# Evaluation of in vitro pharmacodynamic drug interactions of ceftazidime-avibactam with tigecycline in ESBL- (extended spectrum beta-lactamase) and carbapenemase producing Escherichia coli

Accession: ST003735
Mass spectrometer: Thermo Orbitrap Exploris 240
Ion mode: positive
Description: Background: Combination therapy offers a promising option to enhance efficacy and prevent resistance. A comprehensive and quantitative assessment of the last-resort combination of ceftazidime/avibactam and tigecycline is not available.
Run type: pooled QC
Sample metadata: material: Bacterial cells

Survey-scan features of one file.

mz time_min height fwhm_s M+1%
671.3749 3.62 5.4e5 10 -
399.2599 3.64 4.3e6 21 19
459.2597 3.64 3.1e6 45 -
231.1208 3.64 1.6e6 10 -
482.2967 3.64 1.4e6 17 32
532.3698 3.64 1.3e6 17 -
270.1820 3.64 1.2e6 6 -
586.2862 3.64 5.5e5 14 -
185.1646 3.65 3.7e6 33 15
72.0793 3.65 3.6e6 5 -
338.2045 3.65 2.2e6 20 -
232.1672 3.67 6.3e6 26 -
247.1437 3.67 2.0e6 15 15
354.1786 3.67 1.5e6 13 17
219.1490 3.67 1.1e6 13 -
585.4073 3.67 1.0e6 11 -
298.1297 3.67 9.4e5 9 -
358.1732 3.67 9.0e5 11 -
605.3759 3.67 7.0e5 8 -
560.3283 3.67 5.8e5 17 -
577.3701 3.67 5.5e5 14 -
629.4220 3.69 8.3e5 20 -
231.1636 3.72 6.2e6 16 -
271.1893 3.72 3.5e6 12 -
112.0868 3.72 2.7e6 11 -
548.3646 3.72 7.8e5 31 31
374.1474 3.72 6.8e5 14 -
491.2858 3.73 6.0e6 20 29
231.1233 3.73 1.7e6 13 -
342.2494 3.73 1.1e6 8 -
461.3330 3.73 8.1e5 18 -
253.1521 3.73 5.6e5 12 -
69.0696 3.73 5.4e5 9 -
231.1622 3.75 6.1e6 22 -
211.1440 3.75 1.9e6 56 -
231.2198 3.75 1.4e6 10 -
723.3910 3.75 1.3e6 15 -
231.1554 3.75 1.1e6 7 -
86.0946 3.75 1.1e6 36 -
236.1157 3.75 9.6e5 32 -
562.3804 3.75 8.4e5 26 -
231.1871 3.76 1.2e6 9 -
231.1524 3.76 8.2e5 14 -
279.1334 3.76 7.2e5 19 -
233.1702 3.76 6.2e5 19 -
231.1776 3.78 6.0e6 28 10
272.1992 3.78 1.4e6 9 -
639.4185 3.78 9.2e5 11 43
257.1858 3.78 5.6e5 37 -
461.2423 3.79 3.1e6 20 23
200.1279 3.79 1.3e6 13 -
87.0996 3.79 1.1e6 22 -
385.2442 3.82 3.0e6 17 -
221.1032 3.82 8.8e5 21 -
241.1543 3.84 7.3e5 11 -
221.0920 3.86 4.5e6 18 15
209.1283 3.86 5.5e5 20 -
87.0996 3.87 1.1e6 6 -
60.0442 3.87 1.0e6 7 -
386.2477 3.87 6.3e5 21 -
315.2041 3.87 5.6e5 8 -
493.2287 3.89 1.7e6 20 25
259.1285 3.89 7.0e5 23 -
196.0966 3.89 5.5e5 24 -
160.1330 3.90 2.9e6 22 11
627.4066 3.90 1.4e6 10 33
271.1763 3.90 1.1e6 17 -
229.1468 3.92 1.9e6 12 -
265.1450 3.92 5.6e5 10 -
131.1177 3.95 2.6e6 16 8
426.2020 3.97 1.7e6 23 24
779.5123 3.97 6.9e5 8 66
639.4049 3.97 5.7e5 10 -
229.1459 3.98 2.7e6 24 -
542.3542 3.98 1.8e6 18 33
120.0806 3.98 1.7e6 17 -
532.3098 4.00 1.0e6 26 -
213.1233 4.00 1.0e6 28 -
327.2104 4.01 3.2e6 35 -
348.1951 4.01 1.2e6 14 -
738.4748 4.03 2.6e6 19 42
442.2656 4.03 1.4e6 21 -
548.2838 4.03 9.2e5 26 28
454.2655 4.04 8.1e5 15 -
335.1711 4.07 5.6e5 19 -
297.1554 4.09 5.8e5 11 -
576.3414 4.11 1.2e6 15 31
70.0650 4.12 6.6e6 10 4
339.1660 4.12 3.4e6 18 17
60.0443 4.12 1.0e6 20 -
355.1497 4.14 2.0e6 21 -
570.3492 4.14 6.6e5 19 -
295.1761 4.17 2.5e6 32 17
751.5062 4.17 1.7e6 12 38
392.1926 4.17 6.7e5 6 -
414.2344 4.17 6.1e5 19 -
435.1759 4.18 6.8e5 34 -
120.0806 4.20 3.0e6 12 -
596.3281 4.20 5.5e5 12 -
656.3647 4.21 9.4e5 13 43
